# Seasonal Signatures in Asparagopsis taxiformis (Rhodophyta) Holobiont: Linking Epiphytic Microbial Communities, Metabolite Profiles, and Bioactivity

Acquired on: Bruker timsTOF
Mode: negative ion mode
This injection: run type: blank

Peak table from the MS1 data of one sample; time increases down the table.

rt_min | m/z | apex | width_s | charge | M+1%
0.15 | 142.996 | 1.6e3 | 16 | - | -
0.22 | 428.829 | 1.1e3 | 5 | - | -
0.57 | 416.900 | 1.5e3 | 10 | - | -
0.60 | 540.810 | 1.2e3 | 7 | - | -
0.64 | 452.813 | 1.4e3 | 19 | - | -
0.64 | 436.842 | 1.4e3 | 8 | - | -
0.64 | 341.870 | 1.3e3 | 13 | - | -
0.64 | 450.822 | 1.1e3 | 10 | - | -
0.64 | 425.844 | 1.1e3 | 5 | - | -
0.69 | 414.849 | 1.3e3 | 13 | - | -
0.70 | 361.868 | 1.5e3 | 15 | - | -
0.70 | 143.916 | 1.5e3 | 13 | - | -
0.70 | 264.926 | 1.4e3 | 13 | - | -
0.72 | 308.884 | 1.5e3 | 13 | - | -
0.72 | 410.827 | 1.3e3 | 9 | - | -
0.76 | 370.890 | 1.2e3 | 11 | - | -
0.79 | 370.874 | 1.5e3 | 23 | - | -
0.89 | 272.884 | 1.5e3 | 43 | - | -
0.91 | 114.934 | 1.2e3 | 6 | - | -
1.00 | 270.942 | 1.5e3 | 8 | - | -
1.03 | 264.926 | 1.3e3 | 13 | - | -
1.18 | 154.947 | 1.5e3 | 15 | - | -
1.20 | 176.895 | 1.2e3 | 8 | - | -
1.36 | 262.908 | 1.2e3 | 7 | - | -
1.36 | 264.908 | 1.2e3 | 6 | - | -
1.49 | 270.943 | 1.4e3 | 28 | - | -
1.54 | 235.905 | 1.3e3 | 24 | - | -
1.58 | 434.844 | 1.5e3 | 38 | - | -
1.58 | 264.926 | 1.4e3 | 13 | - | -
1.72 | 322.865 | 1.0e3 | 9 | - | -
1.75 | 195.906 | 1.1e3 | 12 | - | -
1.87 | 143.916 | 1.3e3 | 8 | - | -
1.99 | 195.907 | 1.2e3 | 8 | - | -
2.01 | 204.914 | 1.3e3 | 15 | - | -
2.06 | 262.908 | 1.1e3 | 15 | - | -
2.13 | 500.816 | 1.1e3 | 7 | - | -
2.28 | 235.905 | 1.3e3 | 8 | - | -
2.42 | 234.976 | 1.2e3 | 10 | - | -
2.47 | 235.906 | 1.3e3 | 11 | - | -
2.59 | 308.884 | 1.2e3 | 14 | - | -
2.62 | 204.971 | 1.5e3 | 7 | - | -
2.64 | 195.906 | 1.3e3 | 8 | - | -
2.78 | 204.913 | 1.1e3 | 21 | - | -
2.88 | 500.816 | 1.2e3 | 10 | - | -
2.97 | 140.978 | 1.3e3 | 27 | - | -
3.16 | 142.996 | 1.4e3 | 19 | - | -
3.21 | 270.942 | 1.2e3 | 11 | - | -
3.28 | 204.971 | 1.5e3 | 28 | - | -
3.29 | 308.885 | 1.3e3 | 14 | - | -
3.41 | 310.878 | 1.4e3 | 15 | - | -
3.45 | 388.835 | 1.4e3 | 11 | - | -
3.53 | 270.943 | 1.1e3 | 8 | - | -
3.76 | 341.870 | 1.3e3 | 6 | - | -
3.84 | 195.906 | 1.1e3 | 7 | - | -
3.93 | 397.860 | 1.2e3 | 8 | - | -
3.95 | 341.870 | 1.5e3 | 37 | - | -
3.96 | 142.997 | 1.4e3 | 12 | - | -
4.01 | 352.864 | 1.3e3 | 8 | - | -
4.07 | 304.919 | 1.5e3 | 12 | - | -
4.25 | 142.996 | 1.3e3 | 8 | - | -
4.27 | 195.906 | 1.2e3 | 27 | - | -
4.29 | 410.826 | 1.5e3 | 30 | - | -
4.43 | 246.930 | 1.5e3 | 102 | - | -
4.44 | 182.989 | 1.2e3 | 4 | - | -
4.46 | 142.996 | 1.4e3 | 9 | - | -
4.49 | 450.819 | 1.5e3 | 68 | - | -
4.49 | 264.908 | 1.5e3 | 9 | - | -
4.49 | 467.832 | 1.4e3 | 26 | - | -
4.51 | 416.900 | 1.3e3 | 6 | - | -
4.51 | 425.844 | 1.2e3 | 15 | - | -
4.58 | 346.849 | 1.4e3 | 37 | - | -
4.60 | 341.870 | 1.3e3 | 32 | - | -
4.70 | 142.996 | 1.3e3 | 8 | - | -
4.70 | 344.854 | 1.2e3 | 4 | - | -
4.72 | 372.861 | 1.6e3 | 20 | - | -
4.73 | 235.906 | 1.5e3 | 11 | - | -
4.75 | 367.883 | 1.3e3 | 5 | - | -
4.89 | 546.826 | 1.4e3 | 16 | - | -
4.89 | 344.854 | 1.2e3 | 11 | - | -
4.91 | 458.829 | 1.3e3 | 4 | - | -
4.92 | 381.869 | 1.4e3 | 13 | - | -
4.96 | 195.906 | 1.4e3 | 11 | - | -
4.99 | 118.952 | 1.1e3 | 8 | - | -
5.01 | 414.850 | 1.3e3 | 13 | - | -
5.18 | 512.981 | 1.4e3 | 19 | - | -
5.20 | 343.063 | 1.4e3 | 11 | - | -
5.24 | 321.081 | 1.3e3 | 9 | - | -
5.39 | 116.951 | 1.3e3 | 13 | - | -
5.53 | 255.234 | 1.5e3 | 14 | - | -
5.64 | 520.815 | 1.5e3 | 11 | - | -
5.65 | 286.892 | 1.3e3 | 7 | - | -
5.69 | 410.825 | 1.4e3 | 23 | - | -
5.71 | 161.100 | 1.5e3 | 23 | - | -
5.84 | 503.824 | 1.4e3 | 31 | - | -
5.86 | 450.821 | 1.5e3 | 38 | - | -
5.86 | 370.873 | 1.3e3 | 14 | - | -
5.88 | 467.832 | 1.4e3 | 17 | - | -
5.93 | 355.873 | 1.4e3 | 41 | - | -
5.95 | 414.851 | 1.4e3 | 34 | - | -
5.98 | 255.233 | 1.3e3 | 14 | - | -
5.98 | 436.840 | 1.2e3 | 8 | - | -
6.01 | 142.996 | 1.6e3 | 47 | - | -
6.01 | 172.843 | 1.4e3 | 21 | - | -
6.01 | 160.949 | 1.3e3 | 10 | - | -
6.03 | 138.910 | 1.4e3 | 21 | - | -
6.08 | 410.826 | 1.3e3 | 10 | - | -
6.19 | 368.884 | 1.5e3 | 6 | - | -
6.19 | 467.835 | 1.3e3 | 6 | - | -
6.26 | 255.233 | 1.2e3 | 7 | - | -
6.32 | 450.822 | 1.5e3 | 15 | - | -
6.36 | 576.804 | 1.5e3 | 23 | - | -
6.36 | 718.759 | 1.2e3 | 10 | - | -
6.36 | 246.931 | 1.2e3 | 10 | - | -
6.39 | 474.848 | 1.5e3 | 10 | - | -
6.44 | 523.820 | 1.4e3 | 11 | - | -
6.48 | 564.793 | 1.4e3 | 29 | - | -
6.48 | 528.804 | 1.3e3 | 19 | - | -
6.62 | 628.771 | 1.4e3 | 62 | - | -
6.64 | 580.812 | 1.2e3 | 26 | - | -
6.67 | 718.759 | 1.2e3 | 7 | - | -
6.69 | 474.848 | 1.4e3 | 16 | - | -
6.69 | 373.885 | 1.1e3 | 9 | - | -
6.73 | 255.233 | 1.2e3 | 19 | - | -
6.77 | 172.843 | 1.3e3 | 42 | - | -
6.79 | 410.825 | 1.5e3 | 15 | - | -
6.82 | 116.973 | 1.2e3 | 9 | - | -
6.84 | 381.871 | 1.3e3 | 17 | - | -
6.89 | 195.906 | 1.6e3 | 16 | - | -
6.96 | 235.122 | 1.2e3 | 13 | - | -
7.04 | 628.770 | 1.3e3 | 5 | - | -
7.16 | 474.848 | 1.3e3 | 17 | - | -
7.18 | 359.262 | 1.5e3 | 11 | - | -
7.25 | 450.833 | 1.2e3 | 15 | - | -
7.25 | 118.927 | 1.1e3 | 20 | - | -
7.32 | 368.884 | 1.5e3 | 79 | - | -
7.34 | 375.870 | 1.2e3 | 7 | - | -
7.46 | 556.794 | 1.1e3 | 11 | - | -
7.53 | 248.896 | 1.2e3 | 7 | - | -
7.71 | 118.927 | 1.5e3 | 26 | - | -
7.73 | 328.888 | 1.4e3 | 6 | - | -
7.78 | 469.285 | 1.2e3 | 4 | - | -
7.96 | 248.896 | 1.5e3 | 54 | - | -
7.96 | 328.887 | 1.3e3 | 11 | - | -
7.96 | 405.156 | 1.1e3 | 12 | - | -
8.03 | 367.163 | 1.5e3 | 28 | - | -
8.09 | 144.965 | 1.1e3 | 8 | - | -
8.17 | 221.067 | 1.3e3 | 8 | - | -
8.22 | 345.283 | 1.5e3 | 23 | - | -
8.31 | 118.927 | 1.5e3 | 25 | - | -
8.52 | 261.060 | 1.4e3 | 43 | - | -
8.65 | 489.207 | 1.2e3 | 16 | - | -
8.74 | 261.060 | 1.2e3 | 11 | - | -
8.80 | 285.263 | 1.3e3 | 15 | - | -
8.92 | 523.217 | 1.5e3 | 46 | - | -
8.92 | 448.240 | 1.4e3 | 18 | - | -
8.97 | 525.210 | 1.5e3 | 41 | - | -
8.97 | 411.169 | 1.4e3 | 9 | - | -
9.05 | 425.185 | 1.5e3 | 25 | - | -
9.05 | 332.294 | 1.4e3 | 34 | - | -
9.10 | 556.301 | 1.3e3 | 22 | - | -
9.13 | 305.004 | 1.3e3 | 20 | - | -
9.13 | 682.332 | 1.2e3 | 26 | - | -
9.20 | 294.179 | 1.3e3 | 12 | - | -
9.23 | 170.845 | 1.3e3 | 15 | - | -
9.25 | 581.434 | 1.2e3 | 17 | - | -
9.30 | 606.482 | 1.5e3 | 37 | - | -
9.37 | 345.283 | 1.5e3 | 33 | - | -
9.40 | 236.106 | 1.4e3 | 40 | - | -
9.42 | 357.320 | 1.5e3 | 48 | - | -
9.44 | 717.474 | 1.6e3 | 24 | - | -
9.62 | 411.169 | 1.4e3 | 23 | - | -
9.65 | 696.361 | 1.3e3 | 26 | - | -
9.65 | 294.180 | 1.3e3 | 20 | - | -
9.68 | 471.272 | 1.5e3 | 25 | - | -
9.68 | 456.405 | 1.2e3 | 9 | - | -
9.77 | 719.488 | 1.4e3 | 24 | - | -
9.80 | 236.106 | 1.3e3 | 11 | - | -
9.83 | 888.676 | 1.3e3 | 22 | - | -
9.86 | 560.277 | 1.6e3 | 9 | - | -
9.86 | 618.522 | 1.5e3 | 16 | - | -
9.86 | 708.405 | 1.3e3 | 20 | - | -
9.92 | 135.895 | 1.3e3 | 15 | - | -
10.13 | 294.179 | 1.1e3 | 7 | - | -
10.32 | 666.304 | 1.4e3 | 23 | - | -
10.32 | 605.478 | 1.3e3 | 13 | - | -
10.35 | 679.277 | 1.4e3 | 28 | - | -
10.35 | 815.541 | 1.2e3 | 9 | - | -
10.39 | 484.306 | 1.3e3 | 9 | - | -
10.45 | 171.139 | 1.5e3 | 41 | - | -
10.48 | 729.553 | 1.6e3 | 15 | - | -
10.54 | 468.234 | 1.5e3 | 28 | - | -
10.54 | 347.299 | 1.2e3 | 30 | - | -
10.61 | 282.252 | 1.6e3 | 43 | - | -
10.64 | 220.147 | 1.4e3 | 24 | - | -
10.64 | 694.391 | 1.4e3 | 17 | - | -
10.67 | 751.537 | 1.5e3 | 26 | - | -
10.67 | 353.343 | 1.5e3 | 88 | - | -
10.67 | 339.327 | 1.4e3 | 13 | - | -
10.67 | 125.900 | 1.1e3 | 9 | - | -
10.70 | 294.180 | 1.5e3 | 32 | - | -
